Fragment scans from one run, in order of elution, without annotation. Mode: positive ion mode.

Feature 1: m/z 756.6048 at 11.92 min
strong (>30%): 689.623 688.616
medium (5-30%): 691.642 690.639 689.519 688.494 226.947 216.923
weak (<5%): 690.567 689.446 686.420 675.599 617.227 504.371 434.886 362.937 335.085 322.270 308.009 216.973 158.961

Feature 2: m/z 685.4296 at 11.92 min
strong (>30%): 547.195 280.996 276.962 254.963 226.943 226.923 206.990 176.026 168.043 158.970

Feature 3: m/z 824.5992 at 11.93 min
strong (>30%): 689.617 688.620
medium (5-30%): 691.627 690.646 420.885 352.890 351.965 227.962 226.954 158.974
weak (<5%): 689.508 687.915 486.914 456.267 415.021 271.113

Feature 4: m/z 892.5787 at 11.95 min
strong (>30%): 226.955 158.966
medium (5-30%): 690.641 689.630 688.623 346.976 269.983 158.933
weak (<5%): 824.476 689.580 688.515 608.879 512.372 459.930 423.210 227.953

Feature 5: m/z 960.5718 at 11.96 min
strong (>30%): 226.952
medium (5-30%): 688.610 294.935 158.967
weak (<5%): 821.158 690.631 689.622 688.451 498.904 430.900 420.893 362.928 352.898 270.984 243.946 227.961

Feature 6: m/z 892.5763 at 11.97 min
strong (>30%): 226.953 158.964
medium (5-30%): 690.636 689.629 688.624 688.555 488.841 362.921 315.240 310.990 249.897 227.950 208.973 159.970 158.920
weak (<5%): 822.996 295.077

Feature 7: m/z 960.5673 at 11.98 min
strong (>30%): 226.950
medium (5-30%): 689.631 688.622 158.966
weak (<5%): 958.807 957.812 691.610 688.566 352.027 338.957 294.944 294.919 270.978 227.946 158.935

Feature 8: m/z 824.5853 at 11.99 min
strong (>30%): 689.621 688.619
medium (5-30%): 690.634 689.527 688.477 226.947
weak (<5%): 692.649 691.596 689.470 689.406 689.095 688.443 688.380 351.025 350.988 295.110 243.943 216.912 200.957 158.964

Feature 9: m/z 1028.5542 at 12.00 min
strong (>30%): 226.951 158.965
medium (5-30%): 689.608 362.920 294.939
weak (<5%): 688.604 554.939 544.255 498.898 296.017 295.942 270.981 227.953 226.884 162.031

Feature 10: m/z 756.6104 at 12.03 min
strong (>30%): 689.623 688.617
medium (5-30%): 690.614 689.516 226.947
weak (<5%): 711.606 710.598 691.650 689.433 454.361 216.930 200.952

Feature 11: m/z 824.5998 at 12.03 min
strong (>30%): 689.623 688.622
medium (5-30%): 690.634 688.488 226.955
weak (<5%): 691.637 690.502 328.922 276.944 158.964 156.978

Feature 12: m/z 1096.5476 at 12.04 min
strong (>30%): 226.950
medium (5-30%): 430.925 362.925 294.938 226.899 158.966
weak (<5%): 688.603 556.867 447.868 430.866 362.866 297.922

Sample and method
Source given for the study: animalia
MS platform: maXis
Preparation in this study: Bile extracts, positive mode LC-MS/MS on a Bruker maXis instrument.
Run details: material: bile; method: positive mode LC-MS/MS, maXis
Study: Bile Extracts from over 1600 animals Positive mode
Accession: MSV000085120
